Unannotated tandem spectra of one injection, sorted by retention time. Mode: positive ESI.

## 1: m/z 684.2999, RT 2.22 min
120.083 55
183.112 60
204.080 63
241.974 82
298.144 59
413.139 56
539.732 56
625.886 64
680.562 72
684.299 100

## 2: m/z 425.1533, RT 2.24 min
147.079 100
229.115 75
237.104 81
265.131 75
267.060 72
295.199 88
301.204 98
347.314 81
406.098 79
423.265 68

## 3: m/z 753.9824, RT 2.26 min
191.942 27
300.024 35
406.856 28
436.158 27
545.039 32
635.136 30
645.435 32
655.501 28
752.401 28
753.983 100

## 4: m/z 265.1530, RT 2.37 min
116.073 26
120.082 53
121.038 24
139.034 24
142.080 27
181.105 21
220.075 28
247.084 26
263.123 20
263.146 100

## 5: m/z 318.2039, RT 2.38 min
118.061 100
130.066 84
143.113 84
157.132 84
158.114 88
175.074 74
220.137 78
263.084 98
301.149 83
316.208 78

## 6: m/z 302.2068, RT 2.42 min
143.120 100
156.091 82
159.079 86
205.096 94
214.110 75
225.096 78
238.169 73
268.115 88
271.207 88
283.174 94

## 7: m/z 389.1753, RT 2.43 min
87.916 70
229.118 91
242.157 87
245.114 75
291.066 72
339.162 83
349.105 96
351.328 100
374.684 83
386.229 100

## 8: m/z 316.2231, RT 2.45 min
102.089 100
107.085 69
107.915 80
183.018 67
202.090 61
204.064 59
255.122 69
284.160 66
285.161 59
301.153 69

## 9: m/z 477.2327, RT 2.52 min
209.076 86
253.048 100
281.105 93
299.111 96
372.134 72
408.830 72
431.201 77
449.206 93
464.194 95
475.723 75

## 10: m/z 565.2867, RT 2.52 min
183.001 26
268.037 27
348.161 28
364.195 27
448.506 34
452.147 28
485.931 27
555.751 24
563.742 40
565.284 100

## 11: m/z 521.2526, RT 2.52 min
136.074 53
263.126 43
289.195 50
417.186 47
421.086 44
480.510 100
489.993 60
499.000 58
507.496 43
511.742 64

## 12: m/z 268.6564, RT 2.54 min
162.971 81
196.061 87
204.030 100
212.216 81
223.023 79
233.222 94
243.133 90
252.046 90
252.299 87
255.823 81

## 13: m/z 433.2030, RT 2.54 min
137.063 30
231.099 29
265.120 31
288.106 33
302.127 34
314.166 28
395.852 38
411.236 31
431.242 32
433.208 100

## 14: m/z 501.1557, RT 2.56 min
133.064 12
229.091 14
277.099 17
432.699 12
491.925 15
495.808 17
498.733 20
498.880 14
499.400 12
501.159 100

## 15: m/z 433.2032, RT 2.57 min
136.079 23
246.215 22
257.136 23
351.203 22
373.849 23
379.132 23
393.014 34
415.254 22
428.704 26
433.203 100

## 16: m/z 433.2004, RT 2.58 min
182.195 23
215.140 23
247.118 19
284.127 28
328.161 21
388.218 19
394.040 19
415.249 18
431.143 20
433.205 100

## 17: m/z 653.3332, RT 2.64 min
157.075 32
265.141 33
359.138 30
403.279 31
528.284 36
571.052 40
574.939 30
650.035 48
650.321 31
653.329 100

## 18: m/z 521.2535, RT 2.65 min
209.108 78
283.848 100
301.169 83
455.242 95
492.600 93
515.495 92
517.770 85
518.223 88
518.976 88
519.153 98

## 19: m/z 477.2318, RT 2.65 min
196.058 13
228.956 18
241.080 11
245.039 13
341.670 14
358.165 13
421.147 12
455.229 14
474.907 16
477.230 100

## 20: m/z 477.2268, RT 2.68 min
83.107 20
130.069 15
245.108 13
261.125 14
264.131 12
327.192 13
339.195 15
352.049 15
471.894 14
477.227 100

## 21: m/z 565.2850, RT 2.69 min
230.050 27
260.110 31
310.150 27
432.157 29
502.001 31
516.585 32
547.003 29
562.198 32
562.273 31
565.284 100

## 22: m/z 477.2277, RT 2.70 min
214.099 9
235.095 8
271.131 9
290.076 10
390.237 9
408.046 8
443.123 9
459.272 8
460.988 9
477.230 100

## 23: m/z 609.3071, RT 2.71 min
95.057 21
207.112 13
328.100 13
348.175 14
395.211 16
429.380 18
606.323 18
606.677 18
607.584 16
609.307 100

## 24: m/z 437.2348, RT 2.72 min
83.114 20
129.101 15
183.112 16
330.154 17
343.195 16
370.696 16
421.237 21
435.196 18
435.236 15
437.234 100

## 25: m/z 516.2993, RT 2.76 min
77.021 48
243.133 41
255.231 46
387.364 43
392.718 58
499.281 100
509.754 50
513.207 50
514.777 54
516.299 55

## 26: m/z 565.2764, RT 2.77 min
220.066 14
239.109 15
273.160 14
283.145 14
296.154 13
302.200 13
325.150 13
509.767 19
563.289 15
565.279 100

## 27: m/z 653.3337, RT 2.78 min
212.062 32
239.091 37
397.179 34
433.158 33
440.124 29
605.298 37
611.299 32
614.274 40
650.020 32
653.325 100

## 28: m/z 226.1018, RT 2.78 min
113.012 34
113.091 28
129.117 43
139.119 33
140.083 28
141.962 37
191.184 39
211.066 30
211.127 42
226.104 100

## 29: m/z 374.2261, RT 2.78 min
126.053 50
131.119 52
166.093 55
201.127 48
233.161 41
243.136 100
298.901 48
304.977 61
372.219 49
372.683 46

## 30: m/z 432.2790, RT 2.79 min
106.984 44
147.101 43
172.098 39
223.130 38
227.179 38
301.152 47
364.157 39
415.258 100
430.239 98
432.281 62

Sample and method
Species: Homo sapiens
Mass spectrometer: maXis
Preparation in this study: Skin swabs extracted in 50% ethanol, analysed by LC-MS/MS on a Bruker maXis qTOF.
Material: facial skin swab
Time: day 10
Project: 3D molecular analysis of skin surface Time Course -man-Face. MS/MS Data
